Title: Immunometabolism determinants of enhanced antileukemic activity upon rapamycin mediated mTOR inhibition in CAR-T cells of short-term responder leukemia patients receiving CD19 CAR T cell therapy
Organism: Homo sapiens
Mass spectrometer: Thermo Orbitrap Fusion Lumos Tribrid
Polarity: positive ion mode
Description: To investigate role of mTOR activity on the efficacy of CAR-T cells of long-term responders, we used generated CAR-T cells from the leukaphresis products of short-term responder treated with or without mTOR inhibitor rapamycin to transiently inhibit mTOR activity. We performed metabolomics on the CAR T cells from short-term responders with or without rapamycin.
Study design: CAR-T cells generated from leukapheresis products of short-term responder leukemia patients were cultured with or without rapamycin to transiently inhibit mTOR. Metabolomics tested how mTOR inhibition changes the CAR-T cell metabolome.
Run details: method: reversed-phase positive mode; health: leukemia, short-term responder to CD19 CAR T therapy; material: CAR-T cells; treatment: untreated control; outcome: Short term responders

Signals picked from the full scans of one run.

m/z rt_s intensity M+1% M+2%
446.3117 889 4.0e5 - -
590.4265 890 1.6e6 44 -
284.9109 890 7.3e5 - -
343.2113 890 4.3e5 - -
342.3003 890 3.9e5 - -
474.2699 890 3.9e5 - -
307.1530 890 3.5e5 - -
504.3169 890 3.3e5 - -
384.3473 890 1.2e6 - -
356.3160 890 1.2e6 - -
377.3050 890 5.5e5 - -
314.2691 890 4.5e5 - -
726.5448 890 4.2e5 - -
518.3327 890 4.0e5 - -
323.2943 890 3.5e5 - -
703.2151 890 3.4e5 - -
546.4004 891 1.3e6 39 -
430.3528 891 8.1e5 - -
207.0175 891 5.8e5 - -
435.3093 891 4.8e5 - -
165.1274 891 4.6e5 - -
426.2339 891 4.1e5 - -
470.2598 891 4.0e5 - -
395.1677 891 3.8e5 - -
143.9590 891 3.6e5 - -
539.1287 892 8.7e5 - -
343.2857 892 6.9e5 - -
412.3423 892 6.3e5 - -
196.0056 892 5.3e5 - -
575.3040 892 5.1e5 - -
315.1802 892 4.5e5 - -
409.3315 892 4.4e5 - -
459.2578 892 4.3e5 - -
405.3364 892 4.3e5 - -
502.3740 892 1.1e6 - -
414.3217 892 7.5e5 - -
696.4749 892 6.5e5 - -
361.2720 892 5.2e5 - -
440.3736 892 4.9e5 - -
167.0702 892 4.5e5 - -
179.1432 892 4.5e5 - -
214.2530 892 4.3e5 - -
172.9564 892 3.9e5 - -
555.2773 892 3.6e5 - -
351.2528 892 3.5e5 - -
368.3159 893 1.0e6 - -
458.3479 893 7.3e5 - -
323.2580 893 5.1e5 - -
158.1540 893 5.0e5 - -
393.2297 893 4.4e5 - -
449.3255 893 4.2e5 - -
321.3155 893 4.0e5 - -
689.5594 893 7.3e5 - -
395.3156 893 6.5e5 - -
353.2687 893 5.8e5 - -
439.2701 893 5.7e5 - -
101.5087 893 5.4e5 - -
427.2691 893 4.7e5 - -
233.1538 893 4.1e5 - -
522.2906 893 4.0e5 - -
156.9906 894 5.2e5 - -
339.2167 894 5.1e5 - -
347.2946 894 4.9e5 - -
423.3470 894 4.9e5 - -
383.3159 894 4.8e5 - -
359.2064 894 4.7e5 - -
297.2061 894 3.5e5 - -
403.2326 894 1.5e6 - -
811.6035 894 7.3e5 - -
138.9953 894 5.4e5 - -
529.2620 894 5.1e5 - -
286.1651 894 4.8e5 - -
318.2276 894 4.5e5 - -
276.1808 894 3.7e5 - -
732.5471 895 1.5e6 43 -
750.5428 895 1.4e6 - -
299.0620 895 8.7e5 - -
776.5691 895 8.6e5 - -
486.3791 895 6.3e5 - -
445.2417 895 5.7e5 - -
514.4102 895 5.5e5 - -
477.3564 895 4.9e5 - -
305.2475 895 4.5e5 - -
145.1011 895 3.7e5 - -
137.0597 895 3.5e5 - -
421.3309 895 3.5e5 - -
998.2876 895 3.3e5 - -
521.1180 896 1.7e6 42 -
679.4481 896 1.3e6 38 -
828.6105 896 7.9e5 - -
550.3223 896 6.3e5 - -
435.3470 896 6.1e5 - -
248.0590 896 5.8e5 - -
267.1212 896 5.5e5 - -
511.2513 896 4.6e5 - -
185.1173 896 4.5e5 - -
271.1903 896 4.2e5 - -
446.2392 896 4.0e5 - -
556.1551 896 1.3e6 58 -
376.1965 896 5.0e5 - -
411.2747 896 4.0e5 - -
112.5196 896 3.9e5 - -
122.1008 897 8.0e5 - -
437.2153 897 5.9e5 - -
100.0139 897 5.0e5 - -
203.1430 897 4.1e5 - -
194.1176 897 4.0e5 - -
290.1966 898 4.8e5 - -
444.3321 898 4.2e5 - -
706.4524 898 1.0e6 - -
283.1903 898 5.3e5 - -
530.4054 898 4.6e5 - -
161.0961 899 5.6e5 - -
502.3735 899 5.6e5 - -
480.2804 899 5.1e5 - -
430.2801 899 4.8e5 - -
269.2112 899 4.3e5 - -
544.4209 899 3.7e5 - -
781.5569 899 1.5e6 - -
808.5831 899 1.5e6 - -
419.3145 899 7.8e5 - -
453.3576 899 7.5e5 - -
407.3155 899 5.5e5 - -
342.3003 899 5.2e5 - -
267.1954 899 4.9e5 - -
430.2436 899 4.8e5 - -
512.3064 899 4.7e5 - -
371.2055 899 4.5e5 - -
474.2699 899 4.2e5 - -
265.1797 899 4.0e5 - -
415.2328 899 3.9e5 - -
363.3257 900 5.9e5 - -
455.2649 900 5.1e5 - -
475.3403 900 4.9e5 - -
277.1796 900 4.6e5 - -
287.1487 900 4.6e5 - -
485.2361 900 4.6e5 - -
286.1651 900 4.4e5 - -
293.2112 900 4.3e5 - -
372.2376 900 4.1e5 - -
571.3093 900 4.0e5 - -
482.2595 900 3.4e5 - -
299.1855 900 6.1e5 - -
386.2533 900 5.0e5 - -
450.3062 900 4.4e5 - -
481.2790 900 4.2e5 - -
542.4050 900 3.7e5 - -
387.2374 900 3.5e5 - -
383.2432 901 7.5e5 - -
149.6074 901 6.2e5 - -
161.1325 901 6.0e5 - -
650.4057 901 6.0e5 - -
221.1172 901 5.7e5 - -
405.3364 901 5.7e5 - -
488.3948 901 4.4e5 - -
343.2112 901 4.0e5 - -
397.3312 902 1.6e6 - -
442.3892 902 7.5e5 - -
344.2431 902 7.0e5 - -
443.2635 902 6.4e5 - -
383.1678 902 6.1e5 - -
357.1521 902 6.0e5 - -
423.2372 902 5.5e5 - -
529.2625 902 5.2e5 - -
499.2888 902 4.9e5 - -
478.2648 902 4.8e5 - -
413.1785 902 4.6e5 - -
283.1751 902 4.5e5 - -
536.3423 902 4.5e5 - -
1075.3051 902 4.2e5 - -
453.2098 902 4.2e5 - -
484.3633 902 3.8e5 - -
371.1681 902 3.5e5 - -
149.6136 902 1.1e6 - -
414.3579 902 7.6e5 - -
239.1490 902 7.5e5 - -
178.2880 902 7.3e5 - -
437.2559 902 6.2e5 - -
541.2990 902 5.4e5 - -
295.1156 902 4.6e5 - -
166.0863 902 3.6e5 - -
363.3105 903 6.7e5 - -
488.2857 903 4.0e5 - -
111.5218 903 1.0e6 - -
336.3109 903 7.5e5 - -
477.2302 903 3.9e5 - -
194.1176 903 3.7e5 - -
337.2023 904 6.0e5 - -
502.3166 904 1.7e6 - -
530.3478 904 1.2e6 - -
654.3320 904 9.6e5 - -
423.2750 904 5.8e5 - -
437.3627 904 5.8e5 - -
197.1536 904 5.3e5 - -
343.2113 904 4.1e5 - -
508.2756 904 3.8e5 - -
323.2946 905 6.9e5 - -
552.3364 905 6.5e5 - -
483.2952 905 5.4e5 - -
549.5244 905 5.4e5 - -
